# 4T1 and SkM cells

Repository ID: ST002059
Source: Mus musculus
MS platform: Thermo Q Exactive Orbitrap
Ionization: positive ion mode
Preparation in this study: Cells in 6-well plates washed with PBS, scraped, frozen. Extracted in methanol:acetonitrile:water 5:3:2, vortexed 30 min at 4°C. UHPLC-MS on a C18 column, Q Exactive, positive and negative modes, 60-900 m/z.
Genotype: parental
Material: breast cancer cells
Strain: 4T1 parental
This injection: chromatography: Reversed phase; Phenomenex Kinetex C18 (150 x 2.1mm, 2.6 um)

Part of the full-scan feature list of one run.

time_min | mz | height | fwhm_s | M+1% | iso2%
2.74 | 234.992 | 2.3e3 | 9 | - | -
2.74 | 305.303 | 2.2e3 | 12 | - | -
2.74 | 323.162 | 2.0e3 | 5 | - | -
2.74 | 207.124 | 2.0e3 | 24 | - | -
2.74 | 414.215 | 2.0e3 | 9 | - | -
2.74 | 837.619 | 1.9e3 | 20 | - | -
2.74 | 340.348 | 1.9e3 | 12 | - | -
2.74 | 327.271 | 1.9e3 | 7 | - | -
2.74 | 144.081 | 1.9e3 | 9 | - | -
2.74 | 253.178 | 1.7e3 | 4 | - | -
2.74 | 192.138 | 1.5e3 | 6 | - | -
2.74 | 205.017 | 1.5e3 | 3 | - | -
2.75 | 121.040 | 2.7e3 | 15 | - | -
2.75 | 165.983 | 2.1e3 | 15 | - | -
2.76 | 133.033 | 5.5e3 | 6 | - | -
2.76 | 225.992 | 2.0e3 | 7 | - | -
2.76 | 354.932 | 1.9e3 | 14 | - | -
2.76 | 106.086 | 1.7e3 | 10 | - | -
2.76 | 83.084 | 1.5e3 | 7 | - | -
2.77 | 328.167 | 2.9e3 | 14 | - | -
2.77 | 550.290 | 2.8e3 | 4 | - | -
2.77 | 556.303 | 1.9e3 | 5 | - | -
2.77 | 140.991 | 1.7e3 | 10 | - | -
2.78 | 287.140 | 4.4e3 | 11 | - | -
2.78 | 496.339 | 3.4e3 | 15 | - | -
2.78 | 195.088 | 2.0e3 | 9 | - | -
2.78 | 717.450 | 1.6e3 | 4 | - | -
2.79 | 528.308 | 2.5e4 | 6 | 32 | 8
2.79 | 131.162 | 3.1e3 | 12 | - | -
2.80 | 256.263 | 1.8e4 | 2 | - | -
2.80 | 112.519 | 3.9e3 | 8 | - | -
2.80 | 482.324 | 2.0e3 | 14 | - | -
2.80 | 355.322 | 1.8e3 | 8 | - | -
2.80 | 126.093 | 1.7e3 | 8 | - | -
2.81 | 318.300 | 6.9e3 | 10 | - | -
2.81 | 211.131 | 5.7e3 | 41 | - | -
2.81 | 496.420 | 4.3e3 | 5 | - | -
2.81 | 435.367 | 3.4e3 | 4 | - | -
2.81 | 501.375 | 2.7e3 | 5 | - | -
2.81 | 240.232 | 2.5e3 | 5 | - | -
2.81 | 813.619 | 2.1e3 | 4 | - | -
2.81 | 407.346 | 1.9e3 | 10 | - | -
2.81 | 628.498 | 1.9e3 | 4 | - | -
2.81 | 231.928 | 1.7e3 | 7 | - | -
2.81 | 128.143 | 1.7e3 | 13 | - | -
2.81 | 83.085 | 1.7e3 | 5 | - | -
2.81 | 784.578 | 1.6e3 | 6 | - | -
2.81 | 171.077 | 1.5e3 | 8 | - | -
2.81 | 307.167 | 1.5e3 | 6 | - | -
2.82 | 282.279 | 2.5e4 | 2 | 18 | -
2.82 | 391.341 | 3.0e3 | 6 | - | -
2.82 | 152.022 | 2.8e3 | 7 | - | -
2.82 | 142.967 | 2.8e3 | 16 | - | -
2.82 | 210.087 | 2.3e3 | 47 | - | -
2.82 | 136.076 | 2.1e3 | 39 | - | -
2.82 | 838.629 | 1.9e3 | 9 | - | -
2.82 | 171.138 | 1.6e3 | 3 | - | -
2.82 | 147.977 | 1.6e3 | 17 | - | -
2.82 | 135.066 | 1.5e3 | 5 | - | -
2.83 | 90.977 | 5.3e4 | 5 | - | -
2.83 | 86.096 | 3.2e4 | 9 | - | -
2.83 | 79.990 | 2.6e4 | 9 | - | -
2.83 | 74.071 | 1.1e4 | 3 | - | -
2.83 | 112.896 | 8.3e3 | 3 | - | -
2.83 | 112.087 | 5.6e3 | 3 | - | -
2.83 | 540.446 | 4.7e3 | 4 | 42 | -
2.83 | 584.473 | 4.5e3 | 2 | - | -
2.83 | 452.394 | 4.3e3 | 5 | - | -
2.83 | 72.081 | 3.4e3 | 7 | - | -
2.83 | 413.323 | 3.2e3 | 5 | - | -
2.83 | 224.992 | 2.9e3 | 11 | - | -
2.83 | 244.227 | 2.7e3 | 6 | - | -
2.83 | 200.972 | 2.7e3 | 18 | - | -
2.83 | 479.394 | 2.4e3 | 3 | - | -
2.83 | 130.123 | 2.1e3 | 7 | - | -
2.83 | 589.428 | 2.0e3 | 3 | - | -
2.83 | 99.092 | 2.0e3 | 9 | - | -
2.83 | 126.128 | 1.9e3 | 3 | - | -
2.83 | 175.002 | 1.9e3 | 11 | - | -
2.83 | 178.949 | 1.6e3 | 6 | - | -
2.83 | 149.082 | 1.6e3 | 11 | - | -
2.83 | 286.907 | 1.6e3 | 11 | - | -
2.83 | 545.402 | 1.5e3 | 3 | - | -
2.84 | 179.093 | 9.6e3 | 3 | - | -
2.84 | 457.349 | 3.3e3 | 8 | - | -
2.84 | 408.368 | 3.1e3 | 6 | - | -
2.84 | 268.263 | 1.7e3 | 5 | - | -
2.84 | 165.114 | 1.7e3 | 9 | - | -
2.84 | 140.996 | 1.6e3 | 4 | - | -
2.84 | 152.057 | 1.5e3 | 5 | - | -
2.85 | 182.962 | 3.9e3 | 16 | - | -
2.85 | 124.039 | 2.3e3 | 9 | - | -
2.85 | 254.248 | 1.8e3 | 13 | - | -
2.85 | 151.087 | 1.6e3 | 4 | - | -
2.85 | 478.292 | 3.3e3 | 6 | - | -
2.85 | 283.263 | 1.8e3 | 5 | - | -
2.86 | 84.057 | 2.6e4 | 38 | - | -
2.86 | 112.896 | 7.0e3 | 6 | - | -
2.86 | 281.165 | 5.5e3 | 5 | 23 | -
2.86 | 369.298 | 2.8e3 | 9 | - | -
